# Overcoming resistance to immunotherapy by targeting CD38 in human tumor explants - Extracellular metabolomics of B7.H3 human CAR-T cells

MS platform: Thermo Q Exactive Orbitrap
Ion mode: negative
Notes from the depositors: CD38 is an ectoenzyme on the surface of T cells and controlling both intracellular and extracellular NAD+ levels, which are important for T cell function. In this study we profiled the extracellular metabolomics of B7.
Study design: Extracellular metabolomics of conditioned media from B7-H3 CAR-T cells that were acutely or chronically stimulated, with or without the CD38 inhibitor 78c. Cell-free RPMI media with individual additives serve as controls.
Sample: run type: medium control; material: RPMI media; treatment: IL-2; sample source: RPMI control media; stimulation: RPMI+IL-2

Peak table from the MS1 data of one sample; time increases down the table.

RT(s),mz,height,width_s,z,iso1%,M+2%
454,437.111,2.5e5,7,-,-,-
454,530.119,2.2e5,14,-,-,-
454,177.057,2.0e5,13,-,-,-
454,218.039,1.9e5,7,-,-,-
455,393.149,1.2e6,10,1,11,-
455,300.039,1.1e6,33,1,11,-
455,531.115,9.1e5,12,1,30,-
455,364.039,8.3e5,12,-,-,-
455,243.050,8.2e5,14,-,-,-
455,141.019,7.0e5,17,-,-,-
455,260.053,6.6e5,16,-,-,-
455,442.016,6.4e5,14,-,-,-
455,352.088,6.2e5,14,-,-,-
455,255.034,6.1e5,13,-,-,-
455,361.140,6.0e5,10,1,24,-
455,333.012,5.9e5,10,-,-,-
455,169.014,5.9e5,14,-,-,-
455,287.058,5.5e5,20,-,-,-
455,153.019,5.1e5,16,-,-,-
455,391.154,4.8e5,14,-,-,-
455,159.030,4.6e5,12,-,-,-
455,332.135,4.1e5,9,-,-,-
455,339.110,3.3e5,10,-,-,-
455,253.091,2.9e5,14,-,-,-
455,379.122,2.8e5,22,-,-,-
455,294.179,2.7e5,81,-,-,-
455,440.119,2.5e5,10,-,-,-
455,369.030,2.4e5,14,-,-,-
455,217.082,2.4e5,10,-,-,-
456,163.040,1.5e6,12,1,10,-
456,399.096,1.3e6,10,1,18,-
456,252.087,9.3e5,18,-,-,-
456,119.050,8.1e5,12,-,-,-
456,189.090,7.2e5,10,-,-,-
456,405.104,6.8e5,14,-,-,-
456,586.178,6.7e5,9,1,26,-
456,290.007,5.2e5,12,-,-,-
456,212.075,3.4e5,14,-,-,-
456,122.975,2.7e5,37,-,-,-
456,464.118,2.6e5,12,-,-,-
456,364.058,2.3e5,8,-,-,-
456,534.145,2.3e5,12,-,-,-
456,373.077,2.3e5,17,-,-,-
456,236.105,2.2e5,54,-,-,-
456,292.003,2.0e5,10,-,-,-
456,545.174,2.0e5,12,-,-,-
456,362.017,1.9e5,12,-,-,-
458,259.045,1.8e6,18,-,-,-
458,286.053,8.8e5,20,-,-,-
458,181.063,4.4e5,13,-,-,-
458,183.029,3.3e5,12,-,-,-
458,291.072,3.0e5,22,-,-,-
459,168.078,2.2e6,12,1,8,-
459,573.115,2.1e6,17,-,-,-
459,264.077,1.4e6,8,-,-,-
459,207.996,7.4e5,14,-,-,-
459,198.954,5.4e5,42,-,-,-
459,123.902,3.3e5,51,-,-,-
459,189.076,2.8e5,21,-,-,-
459,180.130,2.3e5,13,-,-,-
459,276.931,2.2e5,23,-,-,-
459,154.998,2.0e5,14,-,-,-
459,284.088,1.9e5,6,-,-,-
460,142.014,1.1e6,33,-,-,-
460,303.035,1.1e6,32,1,17,58
460,374.077,1.0e6,10,-,-,-
460,170.046,7.3e5,17,-,-,-
460,476.104,4.1e5,9,1,27,-
460,575.109,3.2e5,16,-,-,-
460,169.098,2.9e5,70,-,-,-
460,391.068,2.9e5,12,-,-,-
460,287.969,2.8e5,10,-,-,-
460,345.082,2.6e5,17,-,-,-
460,456.131,2.0e5,8,-,-,-
460,253.001,2.0e5,10,-,-,-
461,233.047,2.3e6,9,1,9,-
461,304.980,1.4e6,13,-,-,-
461,285.973,6.3e5,10,-,-,-
461,232.050,6.3e5,9,-,-,-
461,364.947,5.7e5,10,-,-,-
461,406.062,5.0e5,15,1,24,-
461,249.042,3.5e5,13,-,-,-
461,382.958,3.1e5,12,-,-,-
461,388.001,3.0e5,13,-,-,-
461,221.047,2.6e5,9,-,-,-
461,178.051,2.4e5,15,-,-,-
461,363.119,2.0e5,12,-,-,-
462,218.035,1.5e6,10,-,-,-
462,206.030,4.4e5,36,-,-,-
462,303.984,4.3e5,12,-,-,-
462,278.068,4.2e5,9,1,30,-
463,328.048,3.0e5,12,-,-,-
463,336.898,1.9e5,27,-,-,-
465,203.037,3.8e5,21,-,-,-
465,393.092,3.6e5,9,-,-,-
466,172.958,2.1e6,65,-,-,-
466,100.985,1.3e6,74,-,-,-
466,121.050,3.5e5,35,-,-,-
466,80.012,3.4e5,44,-,-,-
466,116.959,2.6e5,37,-,-,-
466,122.967,2.1e5,12,-,-,-
466,136.050,1.9e5,13,-,-,-
467,194.905,1.1e6,22,-,-,-
467,304.048,3.4e5,13,-,-,-
467,224.002,2.1e5,14,-,-,-
467,272.882,2.1e5,22,-,-,-
468,364.000,3.1e5,13,-,-,-
469,196.061,4.8e5,14,-,-,-
469,382.062,2.4e5,29,-,-,-
470,330.046,2.9e5,14,-,-,-
470,425.057,2.3e5,12,-,-,-
471,71.014,1.5e6,6,-,-,-
471,170.997,1.4e6,13,-,-,-
471,360.011,8.2e5,25,-,-,-
471,397.042,4.8e5,10,-,-,-
471,360.130,4.8e5,15,-,-,-
471,371.045,3.7e5,12,-,-,-
471,394.099,3.4e5,10,-,-,-
471,222.098,3.0e5,10,-,-,-
471,438.984,2.9e5,13,-,-,-
471,475.019,2.7e5,8,-,-,-
471,402.085,2.4e5,9,-,-,-
473,187.024,2.3e6,15,1,10,-
473,233.030,1.9e6,16,1,10,-
473,439.089,1.2e6,22,1,17,-
473,218.030,1.1e6,44,-,-,-
473,127.999,8.4e5,43,-,-,-
473,227.078,6.5e5,13,-,-,-
473,571.075,6.3e5,20,-,-,-
473,137.940,6.2e5,50,-,-,-
473,572.078,4.7e5,16,-,-,-
473,387.056,3.5e5,24,-,-,-
473,200.986,2.8e5,13,-,-,-
473,396.046,2.7e5,8,-,-,-
473,290.051,1.9e5,20,-,-,-
473,389.056,1.9e5,13,-,-,-
474,421.079,1.2e6,15,1,15,-
474,322.077,4.1e5,12,-,-,-
474,216.087,2.6e5,8,-,-,-
474,115.020,2.3e5,8,-,-,-
474,327.037,2.0e5,16,-,-,-
474,491.084,2.0e5,25,-,-,-
475,308.098,1.8e6,5,-,-,-
475,277.073,1.8e6,14,-,-,-
475,242.051,1.1e6,14,-,-,-
475,135.045,1.1e6,43,-,-,-
475,154.947,6.7e5,65,-,-,-
475,232.924,6.1e5,5,-,-,-
475,276.077,4.9e5,12,-,-,-
475,229.035,3.8e5,23,-,-,-
475,335.078,3.3e5,23,-,-,-
475,438.093,3.2e5,23,-,-,-
475,480.120,3.1e5,10,-,-,-
475,288.052,2.8e5,21,-,-,-
475,348.062,2.7e5,24,-,-,-
475,102.019,2.7e5,39,-,-,-
475,173.957,2.6e5,40,-,-,-
475,265.018,2.1e5,20,-,-,-
475,389.086,2.1e5,15,-,-,-
475,140.071,2.1e5,47,-,-,-
475,157.050,2.0e5,14,-,-,-
476,481.117,6.2e5,10,-,-,-
476,573.075,5.3e5,18,1,34,-
476,257.030,4.9e5,24,-,-,-
476,397.116,4.0e5,13,-,-,-
476,465.105,3.6e5,20,-,-,-
476,371.083,3.3e5,21,-,-,-
477,468.104,1.8e6,17,-,-,-
477,162.040,1.6e6,23,-,-,-
477,377.088,6.3e5,22,-,-,-
477,235.045,5.6e5,30,-,-,-
477,377.072,4.3e5,18,-,-,-
477,420.082,3.6e5,14,-,-,-
477,405.084,3.1e5,23,-,-,-
477,306.087,3.1e5,17,-,-,-
477,362.089,3.0e5,21,-,-,-
477,80.965,2.4e5,43,-,-,-
477,422.111,2.1e5,15,-,-,-
478,394.079,2.0e6,17,-,-,-
478,463.092,1.1e6,17,-,-,-
478,337.094,1.1e6,12,-,-,-
478,364.069,1.0e6,18,1,34,-
478,307.083,9.3e5,22,-,-,-
478,448.114,9.1e5,20,-,-,-
478,205.052,9.0e5,21,-,-,-
478,549.055,7.8e5,22,1,34,-
478,350.089,6.2e5,18,1,28,-
478,278.981,6.1e5,17,-,-,-
478,91.022,5.1e5,85,-,-,-
478,115.020,4.2e5,5,-,-,-
478,114.027,4.1e5,16,-,-,-
478,548.058,4.1e5,21,-,-,-
478,234.061,4.0e5,40,-,-,-
478,657.151,3.0e5,12,-,-,-
478,88.988,2.8e5,24,-,-,-
478,305.000,2.7e5,13,-,-,-
478,425.110,2.7e5,16,-,-,-
478,205.035,2.6e5,18,-,-,-
478,396.095,2.3e5,17,-,-,-
480,378.084,2.2e6,22,-,-,-
480,135.945,1.6e6,80,-,-,-
480,153.016,1.5e6,15,-,-,-
480,378.072,1.4e6,20,-,-,-
480,547.167,1.3e6,12,1,27,-
480,293.051,1.3e6,23,-,-,-
480,470.082,1.2e6,13,-,-,-
480,445.082,1.1e6,17,-,-,-
480,403.060,8.2e5,29,1,18,-
480,317.051,8.0e5,21,-,-,-
480,347.078,6.9e5,21,-,-,-
480,103.999,6.7e5,63,-,-,-
480,116.928,5.3e5,25,-,-,-
480,553.160,5.3e5,12,-,-,-
480,91.778,4.6e5,14,-,-,-
480,481.099,4.3e5,18,-,-,-
480,320.079,4.2e5,20,-,-,-
480,546.170,3.8e5,10,-,-,-
480,462.095,3.5e5,10,-,-,-
480,395.100,3.3e5,21,-,-,-
480,342.104,3.3e5,14,-,-,-
480,189.051,3.3e5,31,-,-,-
480,336.098,3.2e5,12,-,-,-
480,393.102,3.1e5,15,-,-,-
480,365.089,3.1e5,22,-,-,-
480,132.030,2.9e5,25,-,-,-
480,126.998,2.6e5,14,-,-,-
480,223.045,2.5e5,17,-,-,-
480,419.100,2.0e5,17,-,-,-
480,253.092,2.0e5,10,-,-,-
480,427.072,1.9e5,15,-,-,-
481,471.078,2.3e6,16,1,18,-
481,149.045,1.1e6,15,-,-,-
481,165.040,9.5e5,22,-,-,-
481,96.977,7.1e5,81,-,-,-
481,511.110,6.8e5,13,1,25,-
481,359.119,5.5e5,10,-,-,-
481,95.014,5.1e5,16,-,-,-
481,580.258,4.0e5,42,-,-,-
481,294.082,3.0e5,7,-,-,-
481,423.094,2.9e5,18,-,-,-
481,122.024,2.5e5,70,-,-,-
481,232.046,2.2e5,22,-,-,-
481,616.086,2.1e5,20,-,-,-
481,451.111,2.1e5,14,-,-,-
481,144.006,2.1e5,36,-,-,-
481,570.078,1.9e5,18,-,-,-
481,505.099,1.9e5,13,-,-,-
482,76.970,1.3e6,81,-,-,-
482,367.124,1.1e6,14,-,-,-
482,351.109,6.4e5,12,-,-,-
482,83.014,6.3e5,17,-,-,-
482,277.085,5.0e5,10,-,-,-
482,351.056,4.8e5,12,-,-,-
482,353.155,4.5e5,12,-,-,-
482,97.029,3.8e5,23,-,-,-
482,115.020,3.7e5,9,-,-,-
482,284.039,3.5e5,9,-,-,-
482,395.083,3.5e5,12,-,-,-
482,162.049,3.5e5,16,-,-,-
482,659.129,2.8e5,12,-,-,-
482,245.999,2.5e5,20,-,-,-
482,203.019,2.4e5,13,-,-,-
482,93.034,2.1e5,65,-,-,-
482,96.985,2.0e5,67,-,-,-
483,262.056,1.2e6,22,-,-,-
483,85.029,1.2e6,21,-,-,-
483,127.006,1.0e6,7,-,-,-
483,349.058,9.9e5,27,-,-,-
483,393.083,7.7e5,17,-,-,-
483,187.041,7.7e5,16,-,-,-
483,411.095,4.4e5,18,-,-,-
483,366.133,4.1e5,15,-,-,-
483,580.130,3.8e5,15,1,28,-
483,86.025,3.7e5,15,-,-,-
483,115.040,3.6e5,29,-,-,-
483,349.093,3.3e5,16,-,-,-
483,444.085,3.2e5,15,-,-,-
483,464.095,2.8e5,13,-,-,-
483,757.204,2.8e5,13,-,-,-
483,367.143,2.7e5,16,-,-,-
483,204.056,2.4e5,32,-,-,-
483,153.019,2.4e5,40,-,-,-
483,446.084,2.3e5,14,-,-,-
483,176.020,2.2e5,48,-,-,-
483,202.043,2.2e5,25,-,-,-
483,315.035,2.0e5,17,-,-,-
483,159.066,2.0e5,14,-,-,-
484,352.105,2.3e6,12,1,16,-
484,131.035,1.3e6,16,-,-,-
484,492.103,1.3e6,17,-,-,-
484,367.069,1.3e6,17,1,15,-
484,511.127,5.9e5,10,1,26,-
484,144.030,5.1e5,23,-,-,-
484,510.129,4.9e5,8,-,-,-
484,315.092,4.6e5,9,-,-,-
484,172.025,3.1e5,21,-,-,-
484,139.015,2.7e5,21,-,-,-
484,396.083,2.1e5,18,-,-,-
485,243.050,1.3e6,28,-,-,-
485,125.024,1.2e6,28,-,-,-
485,406.079,5.8e5,25,-,-,-
485,397.079,5.0e5,20,-,-,-
485,148.043,5.0e5,29,-,-,-
485,164.056,4.0e5,15,-,-,-
485,358.045,3.2e5,13,-,-,-
485,88.004,2.5e5,53,-,-,-
485,148.991,2.5e5,21,-,-,-
485,597.074,2.0e5,18,-,-,-
486,133.014,1.6e6,13,-,-,-
486,95.980,1.0e6,83,-,-,-
486,359.042,9.7e5,13,1,14,-
486,450.104,6.4e5,17,-,-,-
486,319.067,4.0e5,22,-,-,-
486,499.141,3.0e5,14,-,-,-
486,295.079,3.0e5,9,-,-,-
486,447.094,2.6e5,23,-,-,-
488,102.056,1.3e6,15,-,-,-
488,151.996,7.0e5,29,-,-,-
488,360.062,6.6e5,10,-,-,-
488,127.008,5.0e5,14,-,-,-
488,172.001,4.3e5,20,-,-,-
488,379.088,3.9e5,23,-,-,-
488,308.079,3.1e5,8,-,-,-
488,496.147,2.4e5,15,-,-,-
488,273.024,1.9e5,22,-,-,-
488,123.008,1.9e5,24,-,-,-
489,361.058,2.4e6,13,1,15,-
489,344.101,3.7e5,12,-,-,-
489,321.062,3.5e5,18,-,-,-
489,146.082,3.4e5,14,-,-,-
489,427.052,2.4e5,14,-,-,-
489,225.040,2.4e5,28,-,-,-
489,496.054,2.2e5,23,-,-,-
490,409.025,1.5e6,14,-,-,-
490,330.051,6.8e5,21,-,-,-
490,538.125,2.4e5,8,-,-,-
491,343.088,1.0e6,10,-,-,-
491,478.137,5.9e5,9,-,-,-
491,539.122,4.2e5,8,-,-,-
491,124.040,4.0e5,111,-,-,-
491,408.028,3.9e5,16,-,-,-
491,190.072,3.8e5,9,-,-,-
491,487.001,3.1e5,12,-,-,-
491,372.970,2.7e5,14,-,-,-
491,216.051,2.2e5,45,-,-,-
492,309.021,5.1e5,15,-,-,-
492,447.061,4.6e5,9,-,-,-
492,455.047,3.9e5,8,-,-,-
492,533.024,2.8e5,7,-,-,-
492,99.045,2.3e5,27,-,-,-
492,204.014,2.3e5,18,-,-,-
492,100.040,2.1e5,57,-,-,-
492,472.130,1.9e5,7,-,-,-
493,336.074,5.5e5,8,-,-,-
493,326.091,5.1e5,9,-,-,-
493,116.983,3.3e5,18,-,-,-
493,247.093,2.3e5,12,-,-,-
493,410.027,2.3e5,18,-,-,-
493,417.011,2.1e5,13,-,-,-
495,344.976,8.0e5,10,-,-,-
495,362.053,6.0e5,10,-,-,-
495,200.067,5.3e5,10,-,-,-
495,389.072,4.4e5,25,-,-,-
495,165.019,4.1e5,69,-,-,-
495,361.989,2.6e5,13,-,-,-
495,482.115,2.5e5,10,-,-,-
495,440.963,2.1e5,10,-,-,-
496,200.056,1.8e6,14,1,10,-
496,369.120,1.7e6,13,1,12,-
496,362.986,8.1e5,16,-,-,-
496,462.105,5.1e5,9,1,23,-
496,433.079,3.4e5,16,-,-,-
496,353.036,3.0e5,17,-,-,-
496,173.081,2.9e5,8,-,-,-
496,334.058,2.7e5,10,-,-,-
496,425.073,2.6e5,10,-,-,-
496,407.082,2.5e5,31,-,-,-
496,375.056,2.5e5,28,-,-,-
496,377.063,2.4e5,8,-,-,-
496,272.077,2.3e5,15,-,-,-
497,345.027,8.4e5,15,-,-,-
497,454.120,7.7e5,9,1,23,-
497,355.051,5.6e5,17,-,-,-
497,370.061,3.9e5,10,-,-,-
497,166.034,3.3e5,12,-,-,-
497,376.049,2.6e5,15,-,-,-
497,260.048,2.0e5,28,-,-,-
498,344.031,2.3e5,14,-,-,-
498,186.020,2.2e5,10,-,-,-
498,344.064,2.2e5,7,-,-,-
499,201.040,1.8e6,31,-,-,-
499,245.114,1.1e6,10,1,16,-
499,350.089,4.6e5,13,-,-,-
499,480.153,2.4e5,7,-,-,-
499,434.111,2.2e5,8,-,-,-
499,227.103,2.1e5,59,-,-,-
499,369.084,2.0e5,10,-,-,-
500,495.115,9.0e5,12,-,-,-
500,346.117,4.1e5,7,-,-,-
500,363.074,3.5e5,10,-,-,-
